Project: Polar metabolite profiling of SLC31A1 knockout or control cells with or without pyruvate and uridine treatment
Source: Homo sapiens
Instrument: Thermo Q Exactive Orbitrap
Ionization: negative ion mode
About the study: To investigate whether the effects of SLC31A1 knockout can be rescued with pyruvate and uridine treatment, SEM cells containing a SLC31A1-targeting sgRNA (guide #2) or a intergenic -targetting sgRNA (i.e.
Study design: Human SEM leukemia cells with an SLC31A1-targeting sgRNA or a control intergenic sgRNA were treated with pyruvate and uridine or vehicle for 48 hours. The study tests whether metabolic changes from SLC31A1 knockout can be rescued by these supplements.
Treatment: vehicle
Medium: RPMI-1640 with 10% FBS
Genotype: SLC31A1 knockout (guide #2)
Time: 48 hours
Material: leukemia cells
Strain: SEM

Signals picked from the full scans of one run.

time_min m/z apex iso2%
0.29 80.965 5.9e5 -
0.29 89.024 3.2e5 -
0.31 105.019 4.0e5 -
0.31 91.022 2.7e5 -
0.34 135.030 6.1e5 -
0.39 117.019 3.0e5 -
0.46 105.019 3.9e5 -
0.67 272.883 1.4e5 -
0.70 194.906 4.3e5 -
0.70 91.022 2.8e5 -
0.72 116.929 4.3e5 -
0.72 105.019 3.8e5 -
0.74 117.019 2.9e5 -
0.84 89.024 2.9e5 -
0.96 117.019 3.0e5 -
0.98 105.019 3.8e5 -
0.98 121.030 2.3e5 -
1.01 91.022 2.6e5 -
1.14 135.030 6.1e5 -
1.19 105.019 4.2e5 -
1.19 89.024 2.9e5 -
1.32 91.022 2.6e5 -
1.45 865.510 8.9e4 -
1.48 819.524 1.0e5 -
1.48 340.204 7.9e4 -
1.50 484.306 3.0e5 -
1.50 883.541 7.6e5 -
1.50 834.534 4.6e5 -
1.50 836.552 4.3e5 -
1.50 747.522 3.3e5 -
1.50 838.568 3.1e5 -
1.50 810.535 3.0e5 -
1.50 775.556 1.6e5 -
1.50 98.398 1.4e5 -
1.50 911.571 1.3e5 -
1.50 282.280 7.8e4 -
1.50 961.340 7.6e4 -
1.52 626.275 2.1e5 -
1.52 328.287 1.1e5 -
1.52 534.303 1.0e5 -
1.52 298.943 9.4e4 -
1.52 344.979 7.8e4 -
1.52 282.252 7.7e4 -
1.53 788.552 1.5e6 -
1.53 325.185 1.4e6 -
1.53 311.169 1.4e6 -
1.53 654.305 1.3e6 -
1.53 297.154 6.7e5 -
1.53 722.518 5.8e5 -
1.53 748.534 4.0e5 -
1.53 786.536 3.7e5 -
1.53 760.521 3.4e5 -
1.53 339.201 3.3e5 -
1.53 861.557 2.9e5 -
1.53 284.260 2.8e5 -
1.53 812.550 2.7e5 -
1.53 863.571 2.2e5 -
1.53 422.762 1.7e5 -
1.53 946.368 1.5e5 -
1.53 393.770 1.4e5 -
1.53 776.563 1.3e5 -
1.53 394.007 1.3e5 -
1.53 945.363 1.3e5 -
1.53 791.551 1.2e5 -
1.53 434.310 1.2e5 -
1.53 416.948 9.3e4 -
1.54 426.988 2.4e5 -
1.54 312.291 2.1e5 -
1.54 290.991 2.0e5 -
1.54 506.979 1.4e5 -
1.55 364.987 1.5e6 12
1.55 276.988 1.2e6 8
1.55 265.029 1.1e6 -
1.55 766.546 1.1e6 15
1.55 180.013 7.9e5 -
1.55 764.530 7.2e5 -
1.55 275.979 7.0e5 -
1.55 447.136 5.5e5 -
1.55 281.249 4.9e5 -
1.55 420.034 4.9e5 -
1.55 750.551 4.6e5 -
1.55 259.984 4.3e5 -
1.55 224.002 4.3e5 -
1.55 391.025 4.2e5 -
1.55 168.966 3.9e5 -
1.55 94.114 3.0e5 -
1.55 105.751 2.4e5 -
1.55 857.526 2.1e5 -
1.55 257.990 2.1e5 -
1.55 265.148 1.8e5 -
1.55 878.979 1.8e5 -
1.55 112.988 1.8e5 -
1.55 815.034 1.7e5 -
1.55 378.807 1.6e5 -
1.55 269.249 1.6e5 -
1.55 289.980 1.5e5 -
1.55 334.001 1.5e5 -
1.55 316.012 1.3e5 -
1.55 106.996 1.2e5 -
1.55 536.505 1.1e5 -
1.55 154.963 1.0e5 -
1.55 225.010 9.6e4 -
1.55 94.226 9.0e4 -
1.55 303.015 8.8e4 -
1.55 279.234 7.9e4 -
1.55 714.512 7.8e4 -
1.55 223.029 7.7e4 -
1.55 740.526 7.6e4 -
1.57 383.000 2.2e5 -
1.57 410.979 1.8e5 -
1.57 388.062 1.3e5 -
1.57 423.221 1.1e5 -
1.57 341.061 1.0e5 -
1.57 260.993 5.6e5 15
1.57 179.017 2.4e5 -
1.57 185.969 2.3e5 -
1.57 94.753 2.1e5 -
1.57 154.996 1.8e5 -
1.57 422.768 1.7e5 -
1.57 363.978 1.5e5 -
1.57 150.015 1.1e5 -
1.59 347.035 1.4e6 7
1.59 423.045 3.5e5 -
1.59 248.080 3.2e5 -
1.59 456.967 2.8e5 -
1.59 305.019 2.4e5 -
1.59 423.227 2.2e5 -
1.59 318.999 1.3e5 -
1.60 408.981 7.9e5 -
1.60 212.002 4.5e5 -
1.60 336.328 3.1e5 -
1.60 227.202 2.7e5 -
1.60 350.014 2.6e5 -
1.60 378.814 1.9e5 -
1.60 108.004 1.8e5 -
1.60 894.592 1.4e5 -
1.60 845.582 1.4e5 -
1.60 154.985 1.3e5 -
1.60 309.985 1.3e5 -
1.60 698.562 9.9e4 -
1.60 239.129 9.2e4 -
1.60 289.024 8.5e4 -
1.60 253.217 8.4e4 -
1.62 337.013 1.6e5 -
1.62 241.217 1.0e5 -
1.62 269.212 7.6e4 -
1.62 846.594 9.4e5 -
1.62 309.171 7.4e5 -
1.62 870.593 4.9e5 -
1.62 868.578 4.4e5 -
1.62 842.562 3.5e5 -
1.62 798.254 3.3e5 -
1.62 274.003 2.0e5 -
1.62 866.561 1.7e5 -
1.62 892.577 1.5e5 -
1.62 239.060 1.2e5 -
1.62 392.029 7.5e4 -
1.65 820.576 1.5e6 -
1.65 792.545 8.2e5 -
1.65 818.560 5.8e5 -
1.65 844.578 2.8e5 -
1.65 822.584 2.5e5 -
1.65 205.160 2.4e5 -
1.65 794.556 1.7e5 -
1.65 269.140 1.2e5 -
1.65 277.181 7.6e4 -
1.67 185.082 8.2e4 -
1.70 135.030 6.7e5 -
1.70 793.548 4.0e5 -
1.70 860.616 1.9e5 -
1.70 258.008 1.3e5 -
1.70 896.607 1.1e5 -
1.70 790.529 1.0e5 -
1.72 126.020 7.5e4 -
1.77 763.567 5.0e5 21
1.77 498.289 1.9e5 -
1.77 584.359 1.7e5 -
1.77 480.309 8.0e4 -
1.77 154.963 7.9e4 -
1.77 163.077 7.7e4 -
1.80 806.596 1.0e5 -
1.80 164.018 8.4e4 -
1.80 863.571 8.0e4 -
1.80 861.556 7.9e4 -
1.80 230.995 7.9e4 -
1.81 423.231 1.3e5 -
1.81 379.086 8.2e4 -
1.82 422.759 1.4e5 -
1.82 806.560 1.3e5 -
1.82 182.028 9.8e4 -
1.82 856.614 9.6e4 -
1.82 168.984 9.5e4 -
1.82 373.992 9.2e4 -
1.82 878.978 8.1e4 -
1.84 336.020 2.6e5 -
1.84 426.997 2.3e5 -
1.84 378.942 1.5e5 -
1.84 379.073 1.4e5 -
1.84 379.206 1.3e5 -
1.84 229.987 9.1e4 -
